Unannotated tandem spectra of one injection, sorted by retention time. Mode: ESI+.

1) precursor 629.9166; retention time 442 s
100.114 411
115.073 245
128.107 542
143.091 246
144.103 243
156.102 547
171.150 206
186.113 279
199.145 999
210.149 416
224.164 382
251.197 190
269.214 377
271.174 195
298.220 224
439.333 199
489.312 192
565.845 267

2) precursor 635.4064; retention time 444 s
98.096 231
100.111 135
114.093 118
115.082 102
128.105 102
156.105 140
165.094 180
186.114 205
187.116 118
199.144 202
204.090 107
210.150 132
240.160 128
253.159 116
257.194 157
270.178 106
460.319 113
635.399 999

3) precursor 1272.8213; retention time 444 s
100.041 56
138.079 43
142.088 56
163.063 46
527.367 50
615.328 46
631.297 46
644.893 53
1232.817 52
1234.816 48
1250.853 50
1251.822 51
1251.862 104
1252.858 56
1253.863 68
1254.852 65
1270.814 105
1272.823 999

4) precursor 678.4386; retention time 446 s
100.113 999
114.092 445
128.106 544
142.088 750
156.100 730
157.100 370
171.149 338
172.139 437
188.109 378
199.145 965
210.149 366
224.166 983
226.118 340
270.183 594
293.156 330
298.215 465
339.208 429
406.201 406

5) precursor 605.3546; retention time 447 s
100.112 92
128.111 58
133.066 65
144.102 102
154.127 58
165.093 65
166.087 58
171.152 64
215.139 48
227.180 49
254.093 50
277.220 55
363.164 71
411.294 50
437.246 53
547.350 85
603.353 52
605.356 999

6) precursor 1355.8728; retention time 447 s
114.091 165
142.088 237
156.103 197
199.146 294
241.198 148
270.183 249
298.219 270
364.229 135
368.297 133
397.279 204
413.282 170
441.315 293
510.367 276
527.360 135
692.475 140
1337.853 348
1338.865 271
1355.866 999

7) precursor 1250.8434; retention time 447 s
142.086 583
156.104 213
197.129 364
199.145 286
210.114 335
210.150 285
215.141 240
228.121 536
270.183 258
356.225 237
441.309 465
510.364 251
512.357 240
838.565 213
1232.831 212
1233.839 243
1236.820 286
1250.841 999

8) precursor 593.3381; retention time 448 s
124.076 73
180.103 999
181.106 131
301.157 76
303.172 477
304.176 116
343.168 190
344.173 106
345.175 40
468.250 87

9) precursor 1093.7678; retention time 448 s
100.113 218
156.102 451
199.145 199
224.166 603
227.177 220
270.184 295
340.262 721
354.278 360
368.291 267
397.283 675
398.286 190
496.353 447
623.453 497
624.457 289
736.537 999
737.542 505
919.667 198
1093.768 280

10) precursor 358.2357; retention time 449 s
109.101 166
119.089 137
133.102 145
135.117 129
138.130 109
145.099 134
156.140 999
157.137 178
159.114 112
163.145 114
179.110 117
185.133 119
195.140 139
201.165 138
203.190 110
215.182 121
241.193 117
275.217 109

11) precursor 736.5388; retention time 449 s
100.113 321
128.107 173
142.085 155
156.102 312
199.148 146
213.164 157
215.137 146
224.165 999
225.165 169
241.187 142
255.205 148
269.189 137
270.184 224
340.258 459
341.264 159
397.286 224
609.454 136
736.534 360

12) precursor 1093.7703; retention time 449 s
100.113 240
156.102 443
199.145 254
224.166 551
227.176 194
270.183 231
340.261 734
354.277 440
368.292 238
397.283 657
496.352 368
524.384 198
623.454 550
624.455 167
736.539 999
737.539 406
919.668 228
1093.775 278

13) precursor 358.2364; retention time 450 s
48.028 137
95.085 150
109.100 190
110.104 174
121.103 327
133.104 177
135.116 349
138.129 360
145.100 212
147.119 199
156.139 999
175.033 139
175.146 141
201.163 174
229.189 179
241.193 292
247.166 139
257.224 374

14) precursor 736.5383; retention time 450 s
100.114 625
156.104 177
157.107 185
180.096 165
199.143 288
210.144 276
224.164 999
225.171 275
269.187 394
270.184 326
340.260 680
366.239 213
368.291 230
398.287 341
467.390 197
609.435 169
610.447 170
736.539 379

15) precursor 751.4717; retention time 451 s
100.113 757
114.093 499
142.087 579
156.102 357
170.082 293
171.151 286
172.135 326
188.097 367
199.147 532
204.107 332
224.166 999
227.177 290
232.086 264
270.185 490
291.178 251
298.217 345
397.285 460
425.315 495

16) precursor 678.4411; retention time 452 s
100.113 844
142.089 320
156.103 593
171.152 218
199.143 375
224.166 999
250.112 269
257.187 280
270.184 240
284.200 307
293.159 222
298.219 302
303.138 324
354.274 223
397.290 452
423.299 269
441.312 402
605.339 254

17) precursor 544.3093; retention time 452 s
100.112 225
128.108 262
156.104 223
156.140 430
162.113 999
163.116 77
166.123 108
185.165 78
199.150 106
224.165 281
227.178 157
241.194 104
270.185 178
383.203 80
384.207 76
397.282 123
485.240 112
510.369 65

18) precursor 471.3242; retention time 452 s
100.114 453
128.107 806
135.081 376
138.125 402
156.105 539
156.139 999
183.123 385
187.116 303
189.167 340
199.145 515
202.148 351
210.147 351
224.163 590
227.180 402
241.196 330
270.184 479
357.291 308
358.286 299

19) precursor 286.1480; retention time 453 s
115.056 261
135.046 293
143.051 232
159.046 70
171.046 210
173.061 88
201.058 999
202.061 121
286.148 97

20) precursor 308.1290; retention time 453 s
104.999 87
123.086 85
123.121 85
135.084 168
135.129 97
137.087 96
145.102 88
147.118 93
151.077 999
152.085 88
171.117 87
177.093 91
181.102 83
205.120 107
255.093 88
293.226 101
306.237 84
308.132 156

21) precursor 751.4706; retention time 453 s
100.112 999
128.104 467
142.087 856
156.103 606
157.095 360
171.152 393
182.117 307
199.146 564
213.124 320
224.170 739
225.174 324
270.184 898
286.145 431
298.217 315
299.137 404
299.214 326
300.145 366
397.289 650

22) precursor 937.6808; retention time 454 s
100.114 293
128.109 395
156.103 644
199.145 456
224.168 549
227.177 537
241.197 277
270.183 641
340.264 727
354.280 598
397.285 894
398.290 400
496.354 507
609.444 320
623.458 436
736.544 999
737.541 568
937.680 299

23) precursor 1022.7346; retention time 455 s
156.104 173
199.145 331
210.151 79
224.165 150
270.180 89
312.231 209
326.247 510
340.227 109
340.260 95
397.284 160
439.333 999
440.333 279
496.352 82
604.450 207
622.458 145
623.458 124
736.535 97
1022.733 143

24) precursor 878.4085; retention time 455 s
308.130 999
309.132 179
326.140 101

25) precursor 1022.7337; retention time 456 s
100.113 149
128.109 134
156.103 248
199.146 584
210.150 146
224.166 324
227.177 189
312.230 202
326.246 493
340.261 227
397.284 170
439.332 999
440.334 327
496.354 137
604.445 211
623.457 247
736.538 217
1022.737 184

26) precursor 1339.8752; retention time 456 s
142.086 500
156.104 140
199.146 158
210.151 134
224.168 194
270.186 211
285.195 152
298.215 135
354.276 133
397.284 179
425.315 407
510.370 263
511.369 137
637.463 160
694.495 140
1090.790 145
1337.866 179
1339.881 999

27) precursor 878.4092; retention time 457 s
308.129 999
309.132 214
326.138 116

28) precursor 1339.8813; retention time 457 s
114.093 152
142.088 588
156.104 122
171.154 115
199.148 163
224.167 214
227.178 98
241.192 105
270.186 150
326.249 93
397.286 248
425.317 201
510.367 233
511.377 91
524.393 137
637.472 108
1321.879 110
1339.880 999

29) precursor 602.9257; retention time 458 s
98.097 250
100.113 480
114.092 434
142.089 999
143.085 513
144.103 919
156.139 323
157.135 331
185.131 296
197.131 372
241.194 259
268.174 376
284.199 277
322.213 664
323.227 306
350.208 354
413.284 494
562.361 308

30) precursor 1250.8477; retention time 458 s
100.040 653
114.092 423
142.089 785
143.095 421
210.115 306
210.150 318
228.124 501
241.193 507
298.217 341
312.224 343
425.316 278
429.270 350
441.309 394
556.372 304
691.479 312
709.494 314
1233.821 299
1250.860 999

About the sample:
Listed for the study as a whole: Homo sapiens, Rattus norvegicus
Acquired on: maXis
Preparation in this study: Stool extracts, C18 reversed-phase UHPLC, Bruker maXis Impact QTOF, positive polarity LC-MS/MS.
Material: stool
Method: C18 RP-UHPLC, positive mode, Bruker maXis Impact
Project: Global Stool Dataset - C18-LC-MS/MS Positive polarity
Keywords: Stool
